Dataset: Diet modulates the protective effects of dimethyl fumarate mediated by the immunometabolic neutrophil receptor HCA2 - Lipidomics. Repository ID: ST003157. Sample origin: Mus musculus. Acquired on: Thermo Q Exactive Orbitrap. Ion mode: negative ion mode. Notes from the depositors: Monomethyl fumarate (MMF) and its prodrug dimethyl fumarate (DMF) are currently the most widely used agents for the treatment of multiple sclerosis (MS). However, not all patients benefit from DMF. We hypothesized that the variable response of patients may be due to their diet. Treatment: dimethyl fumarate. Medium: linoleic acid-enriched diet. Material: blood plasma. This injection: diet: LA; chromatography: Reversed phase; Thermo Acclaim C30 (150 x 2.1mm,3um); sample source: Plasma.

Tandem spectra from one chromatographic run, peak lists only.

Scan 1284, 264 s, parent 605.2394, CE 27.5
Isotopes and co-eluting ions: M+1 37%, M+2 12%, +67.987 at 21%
above 30% of base peak:
91.975; 307.107; 319.105
10-30%:
223.964; 277.764; 480.495

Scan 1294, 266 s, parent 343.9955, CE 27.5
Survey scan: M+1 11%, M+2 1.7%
above 30% of base peak:
256.016; 300.005; 343.994
10-30%:
61.923; 91.974; 103.921; 104.930; 158.964; 227.985; 245.994; 307.730; 308.011
below 10%:
61.075; 86.009

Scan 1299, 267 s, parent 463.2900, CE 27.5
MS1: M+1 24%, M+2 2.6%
above 30% of base peak:
463.289
10-30%:
96.961
below 10%:
51.017; 54.905; 76.882; 91.972; 91.977; 126.983; 128.049; 185.194; 218.249; 294.929

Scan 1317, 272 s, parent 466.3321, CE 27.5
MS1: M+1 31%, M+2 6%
above 30% of base peak:
466.330
10-30%:
91.975; 140.013
below 10%:
61.938; 160.797; 405.281

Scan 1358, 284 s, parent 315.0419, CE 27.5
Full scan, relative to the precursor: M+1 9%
above 30% of base peak:
315.042
10-30%:
271.052
below 10%:
57.918; 63.067; 77.099; 77.890; 89.875; 91.977; 130.991; 207.913; 219.897; 281.688; 289.061

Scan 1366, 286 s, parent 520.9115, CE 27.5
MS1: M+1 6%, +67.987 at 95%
above 30% of base peak:
51.058; 73.053; 75.004; 91.973; 91.978; 109.885; 126.874; 368.244; 374.009; 504.772; 519.056

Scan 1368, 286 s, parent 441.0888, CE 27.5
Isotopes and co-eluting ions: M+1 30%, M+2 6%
above 30% of base peak:
441.088
below 10%:
91.976; 135.082; 152.985; 168.951; 247.724; 349.804; 382.984

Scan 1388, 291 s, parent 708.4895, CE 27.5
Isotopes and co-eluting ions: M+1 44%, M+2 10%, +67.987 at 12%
above 30% of base peak:
708.490
10-30%:
91.975
below 10%:
67.940; 141.136; 250.219; 279.916; 349.898; 353.882

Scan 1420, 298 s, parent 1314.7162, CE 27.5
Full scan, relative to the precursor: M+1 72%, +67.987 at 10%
above 30% of base peak:
91.974; 306.083; 1314.724
10-30%:
96.032; 96.865; 101.026; 154.052; 158.046; 465.306; 751.574; 799.218; 823.336; 1007.635

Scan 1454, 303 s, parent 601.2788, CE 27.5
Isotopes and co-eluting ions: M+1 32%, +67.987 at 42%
above 30% of base peak:
465.305
below 10%:
63.974; 91.973; 91.978; 96.961; 126.922; 174.924; 450.799; 533.291

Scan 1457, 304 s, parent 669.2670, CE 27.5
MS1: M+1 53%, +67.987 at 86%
above 30% of base peak:
465.305
10-30%:
533.289
below 10%:
91.978; 95.950; 103.124; 608.827; 613.872

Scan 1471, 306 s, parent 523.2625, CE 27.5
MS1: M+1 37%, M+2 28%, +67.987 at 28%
above 30% of base peak:
465.305
10-30%:
523.264
below 10%:
58.903; 73.033; 91.973; 91.978; 94.935; 96.961; 104.064; 126.167; 257.180; 344.681; 400.090
